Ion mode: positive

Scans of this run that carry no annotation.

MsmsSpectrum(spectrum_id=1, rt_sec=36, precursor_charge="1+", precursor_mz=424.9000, mz_array=[80.9479,82.9449,90.9765,158.9641,220.9342,288.9211], intensity_array=[5,3,100,3,97,60])

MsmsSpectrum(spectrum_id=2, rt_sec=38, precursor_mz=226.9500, mz_array=[80.9479,84.9598,90.9765,102.1277,124.8971,162.9257,162.9676,163.0015,167.0541,203.8804,209.1107], intensity_array=[10,9,29,6,100,10,7,12,7,3,7])

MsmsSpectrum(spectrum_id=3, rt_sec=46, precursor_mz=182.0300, mz_array=[80.9451,112.9661,116.9660,130.9818,131.9530,144.9972,156.9973,159.0129], intensity_array=[4,3,19,15,3,7,6,100])

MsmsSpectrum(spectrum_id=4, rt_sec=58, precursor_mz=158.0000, mz_array=[78.9970,84.9596,97.0074,106.9917,111.9679,125.0023,130.0078,148.0181], intensity_array=[12,3,44,52,4,100,3,4])

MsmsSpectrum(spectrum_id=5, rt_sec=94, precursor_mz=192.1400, mz_array=[100.0241,105.0697,110.0086,128.0191,133.0645,146.0298,151.0278,169.0390,192.1379], intensity_array=[2,17,3,17,65,3,4,5,100])

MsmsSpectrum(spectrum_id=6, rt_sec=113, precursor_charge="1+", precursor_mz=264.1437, mz_array=[145.0649,159.0804,161.0961,187.0751,240.9092], intensity_array=[4,8,3,100,11])

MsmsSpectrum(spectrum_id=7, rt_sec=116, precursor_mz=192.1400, mz_array=[100.0241,105.0697,110.0086,123.9639,128.0190,133.0645,146.0294,151.0280,169.0392,192.1378], intensity_array=[3,17,2,4,19,68,3,7,8,100])

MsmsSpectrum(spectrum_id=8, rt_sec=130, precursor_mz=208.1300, mz_array=[84.9596,102.9700,120.9805,125.9859,143.9965,149.0594,162.0069,167.0125,208.1327], intensity_array=[100,20,8,19,44,10,4,3,7])

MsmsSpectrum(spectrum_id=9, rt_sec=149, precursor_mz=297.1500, mz_array=[84.9596,158.9274,176.9380,177.0882,186.9221,194.9483,204.9328,214.9171,222.9439,232.9277,237.1206,250.9381,255.9435], intensity_array=[13,9,13,100,6,5,20,10,9,83,24,52,6])

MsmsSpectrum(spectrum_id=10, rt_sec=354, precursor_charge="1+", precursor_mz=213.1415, mz_array=[84.9597,88.0756,95.0157,113.0163,129.0476,131.0268,143.9959,145.0425,147.0217,179.0995,195.1308,197.1100,213.1414], intensity_array=[3,1,2,2,23,7,1,36,3,7,21,10,100])

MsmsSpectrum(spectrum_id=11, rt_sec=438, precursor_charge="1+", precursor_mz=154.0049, mz_array=[90.0194,95.0603,112.0866,136.0866], intensity_array=[37,46,100,49])

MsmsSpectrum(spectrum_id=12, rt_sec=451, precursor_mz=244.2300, mz_array=[86.0600,100.0755,226.2162,244.2267], intensity_array=[6,16,100,28])

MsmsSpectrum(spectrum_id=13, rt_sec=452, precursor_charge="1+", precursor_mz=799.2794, mz_array=[132.0439,136.1182,142.1474,142.1596,339.1299,383.1216,432.7536,434.9370,439.1452,457.1573,469.8979,489.9388,625.3962,776.6022,799.2779], intensity_array=[3,1,1,2,13,17,2,1,28,6,2,1,2,2,100])

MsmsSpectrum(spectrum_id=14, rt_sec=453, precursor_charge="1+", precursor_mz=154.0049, mz_array=[90.0005,95.0602,109.0758,112.0870,112.9667,130.9883,136.0868,139.9359], intensity_array=[64,97,67,100,54,80,51,49])

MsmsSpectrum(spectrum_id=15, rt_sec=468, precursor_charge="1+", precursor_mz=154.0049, mz_array=[90.0195,95.0602,136.0868,137.0699], intensity_array=[34,100,94,26])

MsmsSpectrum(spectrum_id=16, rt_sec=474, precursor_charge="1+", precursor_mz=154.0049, mz_array=[90.0194,95.0603,96.0809,109.0754,112.0866,114.9439,130.9890,136.0870], intensity_array=[44,55,28,33,100,29,45,87])

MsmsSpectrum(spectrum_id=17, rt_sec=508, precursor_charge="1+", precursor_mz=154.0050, mz_array=[90.0197,95.0603,109.0762,112.0501,112.0755,112.0866,130.9885,136.0865], intensity_array=[47,100,47,26,31,99,54,33])

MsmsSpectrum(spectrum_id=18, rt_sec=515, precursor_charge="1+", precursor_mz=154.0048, mz_array=[90.0196,95.0603,104.0826,112.0501,112.0867,112.9781,122.0108,136.0864,137.0705], intensity_array=[79,97,39,47,100,41,52,92,70])

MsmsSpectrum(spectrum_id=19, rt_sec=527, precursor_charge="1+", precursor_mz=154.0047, mz_array=[95.0604,112.0865,130.9886,136.0865], intensity_array=[67,42,20,100])

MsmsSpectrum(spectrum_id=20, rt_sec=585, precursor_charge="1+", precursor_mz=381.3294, mz_array=[95.0159,98.0367,101.0175,113.0160,129.0477,131.0269,145.0425,147.0217,209.7673,347.2877,363.3189,365.2982,381.3288], intensity_array=[1,1,1,1,12,1,17,1,1,2,7,4,100])

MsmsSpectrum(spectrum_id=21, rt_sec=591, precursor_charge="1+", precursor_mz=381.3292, mz_array=[95.0158,113.0164,129.0475,131.0265,145.0425,147.0216,345.2726,347.2882,363.3185,365.2971,381.3289], intensity_array=[1,1,13,2,18,1,1,3,6,4,100])

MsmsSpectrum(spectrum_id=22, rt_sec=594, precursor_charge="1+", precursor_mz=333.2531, mz_array=[105.0333,106.0366,149.0595,150.0628,167.1427,224.0636,226.0431,242.1896,260.2003,300.0620], intensity_array=[14,9,100,96,27,7,4,8,6,3])

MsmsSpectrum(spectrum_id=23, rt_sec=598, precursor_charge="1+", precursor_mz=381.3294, mz_array=[113.0160,129.0476,131.0268,145.0425,147.0219,347.2896,363.3178,365.3000,381.3288], intensity_array=[1,14,2,18,1,3,8,4,100])

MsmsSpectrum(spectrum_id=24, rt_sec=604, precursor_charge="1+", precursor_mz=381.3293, mz_array=[95.0154,113.0160,129.0475,131.0267,145.0425,147.0215,347.2863,363.3192,365.2973,381.3288], intensity_array=[1,2,13,2,16,1,2,7,3,100])

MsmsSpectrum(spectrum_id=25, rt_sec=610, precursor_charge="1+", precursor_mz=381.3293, mz_array=[95.0157,113.0161,129.0475,131.0272,145.0424,147.0214,347.2879,363.3183,365.2982,381.3288], intensity_array=[1,1,13,3,17,1,3,7,4,100])

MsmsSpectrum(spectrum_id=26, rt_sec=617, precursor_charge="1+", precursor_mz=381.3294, mz_array=[95.0156,113.0164,129.0475,131.0266,145.0424,147.0214,347.2867,363.3185,365.2971,381.3287], intensity_array=[1,1,13,2,17,1,3,7,4,100])

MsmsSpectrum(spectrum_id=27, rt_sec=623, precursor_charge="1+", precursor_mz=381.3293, mz_array=[113.0162,129.0475,131.0268,145.0424,147.0216,347.2863,363.3182,365.2980,381.3289], intensity_array=[1,14,2,18,1,2,7,3,100])

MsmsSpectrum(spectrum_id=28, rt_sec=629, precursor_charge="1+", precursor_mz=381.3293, mz_array=[81.0697,95.0156,95.0853,113.0163,129.0476,131.0268,145.0425,147.0215,321.2032,347.2878,363.3187,365.2972,381.3289], intensity_array=[1,1,1,1,14,3,17,1,2,3,7,4,100])

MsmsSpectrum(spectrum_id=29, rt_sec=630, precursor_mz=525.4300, mz_array=[171.0136,271.1286,439.3164,507.4148,509.3937,525.4254], intensity_array=[10,13,7,85,12,100])

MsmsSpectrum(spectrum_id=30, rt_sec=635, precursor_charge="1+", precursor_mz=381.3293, mz_array=[89.0596,113.0163,129.0476,131.0269,145.0425,147.0218,345.2724,347.2874,363.3190,365.2984,381.3290], intensity_array=[1,1,16,2,19,1,1,3,7,4,100])

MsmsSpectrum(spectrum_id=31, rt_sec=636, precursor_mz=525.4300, mz_array=[171.0138,271.1288,439.3156,507.4149,509.3947,525.4254], intensity_array=[10,13,8,94,17,100])

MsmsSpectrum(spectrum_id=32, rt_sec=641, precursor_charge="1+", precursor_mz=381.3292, mz_array=[95.0155,113.0163,129.0476,131.0270,145.0425,347.2869,363.3188,365.2979,381.3290], intensity_array=[1,1,14,2,17,2,8,4,100])

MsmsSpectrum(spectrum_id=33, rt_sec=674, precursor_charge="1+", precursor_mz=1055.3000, mz_array=[91.0573,149.0446,167.0553,225.0425,226.0432,239.0945,240.0946,281.0493,285.0082,286.0103,299.0606,300.0620,355.0698,356.0703,359.0284,360.0297,429.0872,430.0892], intensity_array=[72,13,50,49,11,67,23,12,24,11,100,38,56,32,40,19,13,11])

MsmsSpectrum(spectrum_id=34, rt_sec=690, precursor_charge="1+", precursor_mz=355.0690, mz_array=[91.0573,103.0751,114.0731,268.9778,285.0088,303.0187,355.0697], intensity_array=[100,17,16,21,94,20,85])

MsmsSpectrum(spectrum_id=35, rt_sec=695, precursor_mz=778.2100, mz_array=[91.0572,167.0551,223.0632,225.0426,285.0083,287.0060,299.0605,300.0604,301.0581,355.0696,356.0711,357.0670,358.0680,359.0276,359.0675,361.0258,371.1018,429.0886], intensity_array=[97,22,48,44,65,22,72,15,23,100,15,44,14,36,15,26,23,20])

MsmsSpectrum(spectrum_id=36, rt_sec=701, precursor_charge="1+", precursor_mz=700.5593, mz_array=[89.0595,193.1311,363.2251,513.4380,700.5590], intensity_array=[1,1,30,15,100])

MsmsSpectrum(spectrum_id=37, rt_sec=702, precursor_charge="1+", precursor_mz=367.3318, mz_array=[81.0699,83.0858,93.0695,95.0853,97.1011,109.1010,110.0604,116.9529,125.0581,225.1970,332.2938,333.2783,349.3205,350.3045,367.3336], intensity_array=[11,11,9,31,9,12,8,6,7,7,28,10,69,14,100])

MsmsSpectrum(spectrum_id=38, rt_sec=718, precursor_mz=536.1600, mz_array=[91.0572,149.0445,167.0551,221.0839,223.0632,225.0424,239.0943,281.0499,283.0294,299.0606,344.9757,359.0276,415.0357,503.1062], intensity_array=[15,16,33,3,4,6,9,12,7,100,16,9,11,3])

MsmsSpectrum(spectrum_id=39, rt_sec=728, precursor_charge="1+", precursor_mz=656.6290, mz_array=[307.3097,308.2937,325.3203,589.5662,607.5781], intensity_array=[41,100,34,59,5])

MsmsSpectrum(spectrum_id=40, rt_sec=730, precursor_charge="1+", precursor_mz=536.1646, mz_array=[91.0573,149.0446,167.0552,223.0637,225.0425,239.0945,281.0500,283.0298,299.0608,344.9759,359.0280,415.0360,503.1070], intensity_array=[12,13,31,4,4,8,10,7,100,14,8,13,4])

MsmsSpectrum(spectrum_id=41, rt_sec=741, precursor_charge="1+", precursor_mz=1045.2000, mz_array=[91.0572,92.0563,114.0732,149.0446,167.0551,168.0552,221.0844,225.0421,239.0943,240.0954,299.0607,300.0613,344.9758,418.9928,419.9942,433.2956,534.9658,535.9686], intensity_array=[100,4,7,18,65,11,10,23,52,13,18,10,11,11,7,4,6,4])

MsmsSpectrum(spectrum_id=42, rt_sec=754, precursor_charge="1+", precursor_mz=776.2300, mz_array=[91.0572,114.0732,149.0446,167.0551,223.0632,225.0424,268.9774,281.0502,285.0086,297.0813,299.0606,303.0191,344.9758,355.0692,359.0277,371.1003,373.0797,429.0877], intensity_array=[84,10,15,30,34,33,13,10,78,8,100,10,7,98,69,26,11,23])

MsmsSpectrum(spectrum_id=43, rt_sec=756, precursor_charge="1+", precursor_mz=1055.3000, mz_array=[91.0572,149.0443,167.0550,221.0839,225.0423,239.0942,240.0957,285.0085,286.0099,299.0605,300.0613,344.9748,355.0689,356.0693,359.0278,360.0280,415.0363,429.0875], intensity_array=[72,16,56,19,48,71,15,29,11,100,38,14,68,38,41,18,12,12])

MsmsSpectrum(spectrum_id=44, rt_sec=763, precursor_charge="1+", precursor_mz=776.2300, mz_array=[91.0572,114.0732,149.0446,167.0551,223.0631,225.0423,239.0943,268.9783,281.0503,285.0085,299.0606,303.0195,355.0691,359.0278,371.0999,373.0776,415.0354,429.0878], intensity_array=[88,10,16,37,28,29,15,11,11,68,91,10,100,72,27,12,11,27])

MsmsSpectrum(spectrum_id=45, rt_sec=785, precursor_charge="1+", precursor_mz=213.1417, mz_array=[95.0161,113.0163,129.0476,131.0268,145.0425,147.0217,172.0866,179.0996,195.0944,195.1307,197.1099,213.1412], intensity_array=[1,2,23,5,34,3,1,6,2,20,9,100])

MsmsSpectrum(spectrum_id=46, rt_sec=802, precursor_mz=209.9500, mz_array=[84.9596,85.9631,86.9557,86.9637,104.9660,104.9742,118.0346,127.9820,127.9904,144.9997,145.9912,146.0015,146.0295,164.0401,168.0765,184.9536,192.1022,208.0141], intensity_array=[35,10,100,56,18,9,7,9,8,6,32,25,49,10,6,7,7,23])

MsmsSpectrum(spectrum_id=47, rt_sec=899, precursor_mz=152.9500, mz_array=[88.0040,88.0230,88.9523,89.0019,93.0698,94.0028,95.0478,98.0073,102.0219,107.0006,111.9681,112.0174,129.9789,130.0163], intensity_array=[10,14,13,39,12,8,7,16,44,17,100,12,47,79])
